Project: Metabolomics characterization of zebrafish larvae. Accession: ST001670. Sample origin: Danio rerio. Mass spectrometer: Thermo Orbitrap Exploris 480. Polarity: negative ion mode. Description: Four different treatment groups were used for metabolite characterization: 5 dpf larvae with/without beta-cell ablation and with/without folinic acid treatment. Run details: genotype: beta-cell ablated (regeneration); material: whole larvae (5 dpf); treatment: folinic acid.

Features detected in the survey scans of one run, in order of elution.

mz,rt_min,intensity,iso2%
495.315,1.90,4.5e5,-
355.195,1.90,4.4e5,-
281.143,1.90,3.6e5,-
203.002,1.90,1.3e5,-
211.054,1.92,1.5e5,-
194.906,1.92,1.2e5,-
511.274,1.93,5.6e5,-
178.880,1.93,4.9e5,-
236.096,1.93,4.6e5,-
380.190,1.93,3.4e5,-
410.238,1.93,3.4e5,-
499.310,1.93,3.1e5,-
524.305,1.93,2.7e5,-
384.221,1.93,2.6e5,-
394.170,1.93,2.3e5,-
378.174,1.93,2.1e5,-
416.284,1.93,1.7e5,-
512.330,1.93,1.6e5,-
146.908,1.93,1.4e5,-
321.220,1.93,1.3e5,-
338.143,1.93,1.2e5,-
428.963,1.93,1.0e5,-
155.906,1.93,1.0e5,-
436.252,1.93,9.9e4,-
266.024,1.93,9.7e4,-
179.038,1.93,7.5e4,-
174.982,1.93,6.9e4,-
227.202,1.93,6.4e4,-
390.268,1.94,5.9e5,-
382.206,1.94,5.9e5,-
253.112,1.94,5.3e5,-
513.289,1.94,3.5e5,-
95.025,1.94,2.7e5,-
213.964,1.94,2.6e5,-
374.237,1.94,2.5e5,-
323.187,1.94,1.9e5,-
158.901,1.94,1.8e5,-
406.206,1.94,1.1e5,-
351.221,1.94,8.2e4,-
83.025,1.94,6.8e4,-
75.009,1.94,5.4e4,-
352.136,1.95,5.9e5,-
302.034,1.95,5.4e5,-
323.150,1.95,3.5e5,-
180.879,1.95,1.9e5,-
252.573,1.95,1.3e5,-
249.153,1.95,8.5e4,-
391.236,1.95,6.8e4,-
370.206,1.95,6.6e4,-
352.158,1.97,2.7e5,-
414.195,1.97,7.2e4,-
285.207,1.97,6.4e4,-
79.030,1.98,5.5e5,-
434.294,1.98,1.9e5,-
227.038,1.98,8.3e4,-
362.215,1.98,6.5e4,-
269.131,1.99,4.8e5,-
340.122,1.99,4.4e5,-
326.143,1.99,4.3e5,-
349.061,1.99,3.0e5,-
279.160,1.99,2.7e5,-
450.232,1.99,2.2e5,-
390.232,1.99,2.0e5,-
458.222,1.99,2.0e5,-
369.174,1.99,1.9e5,-
239.096,1.99,1.8e5,-
428.248,1.99,1.7e5,-
795.545,1.99,1.5e5,-
490.296,1.99,1.4e5,-
514.293,1.99,1.3e5,-
255.124,1.99,1.2e5,-
381.135,1.99,1.2e5,-
452.247,1.99,1.1e5,-
366.138,1.99,1.1e5,-
432.279,1.99,1.1e5,-
420.279,1.99,9.5e4,-
406.100,1.99,6.9e4,-
242.855,1.99,6.2e4,-
339.146,1.99,6.1e4,-
454.227,2.00,5.2e5,-
424.216,2.00,4.3e5,-
404.247,2.00,2.0e5,-
378.102,2.00,2.0e5,-
350.175,2.00,1.7e5,-
276.583,2.00,1.5e5,-
211.134,2.00,1.4e5,-
342.138,2.00,1.2e5,-
303.146,2.00,1.1e5,-
426.232,2.00,1.0e5,-
268.040,2.00,9.8e4,-
371.190,2.00,8.2e4,-
216.854,2.00,7.2e4,-
769.530,2.01,2.1e5,-
247.810,2.01,1.5e5,-
337.740,2.01,8.1e4,-
111.020,2.01,6.0e4,-
106.986,2.01,5.6e4,-
316.739,2.02,3.8e5,-
318.737,2.02,1.9e5,-
257.176,2.02,1.6e5,-
360.127,2.02,1.1e5,-
402.232,2.02,1.0e5,-
444.313,2.02,9.6e4,-
384.185,2.02,7.5e4,-
261.007,2.02,7.2e4,-
94.013,2.02,6.2e4,-
272.231,2.02,5.9e4,-
316.123,2.04,5.8e5,-
255.087,2.04,5.7e5,-
314.107,2.04,4.8e5,-
376.216,2.04,4.0e5,-
392.248,2.04,3.9e5,-
249.032,2.04,3.0e5,-
406.263,2.04,2.8e5,-
213.023,2.04,2.6e5,-
227.830,2.04,2.3e5,-
213.012,2.04,2.2e5,-
374.201,2.04,2.2e5,-
316.159,2.04,2.1e5,-
398.201,2.04,2.0e5,-
188.986,2.04,1.7e5,-
247.028,2.04,1.4e5,-
425.220,2.04,1.4e5,-
126.029,2.04,1.2e5,-
224.836,2.04,1.1e5,-
217.017,2.04,9.9e4,-
422.201,2.04,9.6e4,-
392.084,2.04,9.4e4,-
277.145,2.04,8.1e4,-
590.388,2.04,7.7e4,-
249.808,2.04,7.7e4,-
448.273,2.04,6.2e4,-
442.296,2.04,6.0e4,-
207.012,2.05,5.5e5,-
376.566,2.05,4.7e5,-
288.128,2.05,4.0e5,-
376.065,2.05,2.5e5,-
426.196,2.05,2.4e5,-
295.122,2.05,2.1e5,-
266.009,2.05,1.2e5,-
375.563,2.05,1.1e5,-
156.895,2.05,8.9e4,-
297.138,2.05,8.2e4,-
253.181,2.05,8.1e4,-
500.105,2.05,7.3e4,-
299.186,2.05,7.1e4,-
229.144,2.05,6.8e4,-
525.253,2.05,6.7e4,-
325.166,2.06,2.7e5,-
230.013,2.06,2.5e5,-
312.091,2.06,2.4e5,-
216.011,2.06,6.8e4,-
161.046,2.06,6.1e4,-
362.201,2.07,2.3e5,-
416.175,2.07,1.7e5,-
501.289,2.07,5.9e4,-
846.624,2.07,5.8e4,-
375.204,2.07,5.5e4,-
378.232,2.08,6.2e5,-
372.185,2.08,3.9e5,-
498.007,2.08,1.7e5,-
298.112,2.08,1.3e5,-
651.201,2.08,1.2e5,-
501.035,2.08,1.1e5,-
135.043,2.08,6.5e4,-
434.257,2.08,5.9e4,-
346.169,2.09,6.0e5,-
302.107,2.09,5.0e5,-
273.186,2.09,4.1e5,-
272.096,2.09,4.1e5,-
370.169,2.09,3.8e5,-
362.090,2.09,3.1e5,-
442.227,2.09,2.9e5,-
126.031,2.09,2.5e5,-
349.939,2.09,2.4e5,-
271.101,2.09,2.1e5,-
468.242,2.09,1.8e5,-
230.578,2.09,1.5e5,-
314.939,2.09,1.5e5,-
326.122,2.09,1.3e5,-
430.190,2.09,1.2e5,-
79.956,2.09,1.0e5,-
374.037,2.09,8.8e4,-
283.155,2.09,7.8e4,-
232.547,2.09,7.6e4,-
329.239,2.10,4.4e5,-
343.086,2.10,4.1e5,-
255.033,2.10,1.6e5,-
361.588,2.10,1.5e5,-
367.216,2.10,1.3e5,-
464.105,2.10,1.2e5,-
284.096,2.10,1.1e5,-
288.055,2.10,1.1e5,-
229.181,2.10,9.4e4,-
346.911,2.10,8.1e4,-
305.125,2.10,6.8e4,-
227.129,2.10,6.1e4,-
195.139,2.11,2.9e5,-
420.242,2.11,1.1e5,-
172.958,2.11,1.1e5,-
